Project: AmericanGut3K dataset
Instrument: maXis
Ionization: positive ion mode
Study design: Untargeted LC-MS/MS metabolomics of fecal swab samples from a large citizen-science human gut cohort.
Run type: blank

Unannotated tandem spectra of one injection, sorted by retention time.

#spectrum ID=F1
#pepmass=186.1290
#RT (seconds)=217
163.114,1000
145.104,315
181.126,290
127.092,170
75.026,150
186.131,142
89.042,140
84.958,134
164.120,134
79.019,105
143.995,79
161.973,75
181.951,75
162.002,64
95.016,62
77.006,53
155.975,46
181.098,46
118.939,45
125.984,43
93.037,40
107.052,39
129.089,37
102.038,34
107.955,34
176.002,34
158.076,33
162.997,33

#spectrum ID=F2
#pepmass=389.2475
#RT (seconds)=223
389.252,1000
387.236,206
379.018,85
267.986,82
329.732,74
338.985,67
115.066,63
364.141,56
161.008,52
243.125,52
274.824,52
161.942,50
371.053,50
351.251,48
323.907,46
311.950,43
327.979,43
260.818,41
277.823,39
331.019,37

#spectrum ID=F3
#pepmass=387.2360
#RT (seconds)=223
387.234,1000
374.198,257
373.967,182
348.039,177
350.852,177
343.083,166
164.950,150
115.969,139
341.073,139
385.336,128
334.904,123
239.084,112
310.916,112
285.147,91
369.350,91

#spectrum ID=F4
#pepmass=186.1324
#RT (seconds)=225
163.113,1000
145.102,391
181.122,205
164.116,155
186.132,155
90.993,100
145.910,97
181.950,97
97.971,89
103.062,86
107.054,80
91.056,75
77.004,72
163.936,69
166.978,69
79.018,64
92.901,64
75.028,61
99.078,55
143.091,50

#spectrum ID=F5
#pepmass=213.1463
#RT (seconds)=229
213.145,1000
111.082,119
147.006,119
90.063,104
125.976,102
158.938,93
189.998,93
149.944,84
177.160,84
131.921,81
162.008,78
177.107,75
191.074,75
201.085,69
152.950,66
195.171,60
170.951,51
195.132,51

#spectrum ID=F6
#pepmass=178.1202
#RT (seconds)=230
178.122,1000
119.048,260
91.054,130
87.044,48
120.051,44

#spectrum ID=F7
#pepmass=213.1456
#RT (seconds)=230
213.146,1000
131.930,233
168.939,116
170.964,108
198.127,108
89.059,93
129.994,90
177.127,87
205.053,81
188.932,78
173.902,58

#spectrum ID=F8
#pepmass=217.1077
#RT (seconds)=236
166.945,1000
139.030,574
194.938,537
155.980,518
151.939,481
123.082,463
177.101,444
153.978,370

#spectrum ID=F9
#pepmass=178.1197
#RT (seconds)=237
178.122,1000
119.050,233
165.989,126
91.056,101
109.997,76
134.928,53

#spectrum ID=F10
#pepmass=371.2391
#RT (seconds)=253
371.242,1000
368.982,116
79.056,95
227.924,82
309.239,77
360.022,77
247.929,74
296.155,74
141.092,71
348.004,71
359.961,71
249.931,69
312.936,69
119.081,66
208.924,66
352.884,63
155.955,61
191.103,61
304.941,58
309.949,56
206.830,53
353.027,50
124.088,48
285.952,48
226.929,45
326.012,45
145.998,42
177.163,42

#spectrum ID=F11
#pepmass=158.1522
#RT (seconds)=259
158.155,1000
135.008,111
115.958,76
116.919,63
74.930,55
131.012,55
139.962,53
117.936,45

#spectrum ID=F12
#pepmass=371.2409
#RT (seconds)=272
371.238,1000
268.926,117
369.294,111
349.243,103
138.991,97
367.944,94
229.171,91
301.092,91
355.080,91
230.921,80
351.203,80
229.925,77
349.007,74
352.162,74
207.143,66
263.210,66
355.948,66
133.043,63
133.101,63
203.963,57
335.878,57
195.135,54
266.095,54
283.118,51
327.911,46

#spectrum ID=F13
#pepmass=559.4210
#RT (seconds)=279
175.131,1000
541.388,776
117.092,649
559.429,381
543.410,336
349.247,328
422.965,269
233.170,254
431.052,239
135.099,231
176.138,202
539.749,202
251.187,194
272.082,187
204.887,179
320.996,179
134.922,164
505.239,164
409.305,157
473.099,157
543.364,157
268.047,149
350.827,149
542.421,149
291.204,142
331.010,142
156.984,134
232.949,134

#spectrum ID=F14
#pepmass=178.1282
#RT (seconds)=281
119.044,1000
152.976,755
168.060,735
91.055,612
135.965,388
84.958,347
159.033,347

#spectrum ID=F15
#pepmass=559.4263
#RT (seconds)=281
117.090,1000
541.392,905
175.135,313
559.423,286
349.257,279
233.174,265
356.979,218
481.090,211
543.384,204
204.981,197
542.409,197
413.181,190
205.971,184
175.117,170
237.972,170
492.943,163
164.931,150
310.222,143
425.304,143
444.738,136
281.853,122
525.324,122
536.050,122
552.959,116
299.846,109
557.053,109

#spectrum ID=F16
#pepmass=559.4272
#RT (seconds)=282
117.091,1000
541.396,912
559.424,758
233.172,395
176.134,373
288.967,297
410.998,286
494.073,275
441.145,264
516.018,253
244.942,242
483.591,242
516.194,242
175.127,231
476.099,220
323.222,209
376.812,198
481.987,198
506.871,198
511.879,198
555.030,198
312.815,187
321.988,176
366.888,176

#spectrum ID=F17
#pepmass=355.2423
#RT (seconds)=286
355.244,1000
321.025,65
329.814,63
239.058,61
113.964,58
161.012,58
331.230,56
138.063,54
353.225,49
237.093,47
226.865,45
353.187,45
310.855,43
337.218,43

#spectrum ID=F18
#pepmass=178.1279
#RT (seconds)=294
119.048,1000
91.056,218
135.928,218
173.037,186
143.971,173
151.119,154
160.077,148

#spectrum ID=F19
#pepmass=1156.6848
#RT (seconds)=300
1156.683,1000
669.415,255
538.326,213
425.227,188
488.266,188
601.368,179
214.078,177
858.476,158
212.167,140
201.126,122
946.528,112
945.528,99
353.177,89
87.055,87
266.162,87
379.029,85
840.235,85
1139.701,85
542.314,83
556.350,78
630.350,76
443.250,71
528.306,69
557.354,69
1138.713,69
363.162,64
300.049,62
184.170,60

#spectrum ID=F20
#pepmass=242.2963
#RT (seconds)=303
127.977,1000
218.121,918
133.093,892
85.101,675
131.034,675
196.953,622
113.967,486
140.966,432
180.995,432

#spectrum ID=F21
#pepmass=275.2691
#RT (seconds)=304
106.084,1000
176.979,925
213.925,528
256.262,509
158.995,472
220.956,339
210.916,302

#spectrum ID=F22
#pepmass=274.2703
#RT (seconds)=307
230.249,1000
215.872,750
88.079,613
227.962,500
201.056,454
226.896,409
215.000,386

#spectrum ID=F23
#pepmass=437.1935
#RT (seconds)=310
98.987,1000
371.017,941
398.094,912
298.197,794
418.786,765
292.053,735
178.165,706
309.144,706
374.985,706
394.841,676
343.137,647
403.240,647
124.080,617
175.078,617
289.967,617
251.120,588
244.095,529
307.115,529
377.263,470
383.096,470

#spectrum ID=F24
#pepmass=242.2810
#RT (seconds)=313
242.283,1000
237.034,71
125.096,56
85.096,43
93.068,43
225.119,39

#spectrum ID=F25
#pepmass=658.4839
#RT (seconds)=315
117.090,1000
175.133,691
99.077,263
407.295,258
233.170,229
115.078,202
651.824,129
349.258,121
176.135,105
291.216,105
136.918,99
157.122,97
486.371,97
159.140,91
175.079,86
197.082,86
329.134,81
333.048,81
367.266,81
193.142,78
620.625,70
638.019,67
101.097,65
601.210,65
617.060,65
567.080,62
258.137,59
504.141,59

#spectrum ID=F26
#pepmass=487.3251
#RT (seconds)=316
487.326,1000
422.889,123
314.278,100
460.962,97
471.508,97
313.272,87
349.233,81
387.984,81
463.191,79
315.271,76
110.070,73
347.029,73
361.241,68
355.245,66
376.181,66
129.067,63
370.210,63
379.007,63
445.284,63
369.824,58
127.037,55
229.076,55
331.215,55
462.823,52
429.059,50
430.222,50
222.049,42
425.237,42

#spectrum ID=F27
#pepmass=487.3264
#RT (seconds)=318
487.324,1000
449.804,126
314.210,110
253.093,101
191.066,88
371.115,88
115.959,82
483.303,82
391.983,79
170.073,72
357.981,69
300.937,66
447.293,66
419.068,63
475.962,63
480.699,60
461.213,57
467.335,57
208.857,53
255.789,53

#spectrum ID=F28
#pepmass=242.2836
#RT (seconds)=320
242.285,1000
85.100,38

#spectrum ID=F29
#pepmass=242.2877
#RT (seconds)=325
85.101,1000
236.738,511
200.006,322
81.073,267
197.983,256
183.136,244
167.069,222
132.970,211
82.938,178

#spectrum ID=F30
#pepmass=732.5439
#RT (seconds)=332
732.536,1000
649.116,180
117.099,129
156.985,129
224.830,120
384.262,120
176.133,116
466.320,112
487.091,112
731.024,112
235.177,107
669.854,107
175.126,103
131.066,99
652.078,99
99.080,86
159.115,86
217.137,86
347.128,82
523.377,82
170.036,73
460.995,73
437.207,69
677.471,69
